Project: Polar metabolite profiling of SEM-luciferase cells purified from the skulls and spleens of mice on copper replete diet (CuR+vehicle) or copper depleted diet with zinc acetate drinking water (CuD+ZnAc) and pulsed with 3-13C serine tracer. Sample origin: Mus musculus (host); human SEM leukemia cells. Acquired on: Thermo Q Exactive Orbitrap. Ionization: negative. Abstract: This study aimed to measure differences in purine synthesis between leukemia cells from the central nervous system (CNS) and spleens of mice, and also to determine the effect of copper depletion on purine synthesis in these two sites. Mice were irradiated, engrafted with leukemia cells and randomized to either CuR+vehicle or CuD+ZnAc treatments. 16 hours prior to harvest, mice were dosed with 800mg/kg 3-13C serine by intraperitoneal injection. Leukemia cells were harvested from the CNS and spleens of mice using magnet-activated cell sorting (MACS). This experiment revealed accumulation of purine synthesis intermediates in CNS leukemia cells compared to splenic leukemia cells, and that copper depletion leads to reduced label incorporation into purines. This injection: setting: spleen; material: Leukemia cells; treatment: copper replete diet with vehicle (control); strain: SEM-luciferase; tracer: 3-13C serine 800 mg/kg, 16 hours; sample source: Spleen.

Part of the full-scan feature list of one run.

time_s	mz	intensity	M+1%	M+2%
275	417.951	1.5e6	-	-
275	170.991	1.4e6	-	-
275	105.020	1.3e6	-	-
277	138.002	2.7e6	-	-
277	258.012	1.8e6	-	-
277	312.173	1.4e6	-	-
277	138.968	1.2e6	-	-
279	822.913	3.2e6	-	-
279	142.963	2.7e6	-	-
279	292.965	2.3e6	-	-
279	394.754	2.0e6	-	-
279	219.983	1.7e6	-	-
279	273.006	1.3e6	-	-
280	258.096	3.4e6	-	-
280	257.871	3.2e6	-	-
280	395.183	1.9e6	-	-
280	176.018	1.3e6	-	-
281	618.957	1.7e6	-	-
281	343.968	1.7e6	-	-
281	91.717	1.5e6	-	-
281	230.009	1.5e6	-	-
281	326.188	1.4e6	-	-
282	258.026	1.1e6	-	-
283	138.981	1.8e6	-	-
283	396.997	1.2e6	-	-
283	213.982	9.2e5	-	-
283	122.007	6.7e5	-	-
285	707.145	1.9e6	-	-
285	293.176	1.8e6	-	-
285	228.009	1.5e6	-	-
285	305.979	1.3e6	-	-
285	136.004	1.2e6	-	-
286	791.018	1.9e6	-	-
286	261.990	1.7e6	-	-
287	908.021	1.6e6	-	-
288	94.996	1.3e6	-	-
289	294.994	1.5e6	-	-
290	326.188	1.4e6	-	-
290	156.002	1.2e6	-	-
290	248.974	1.2e6	-	-
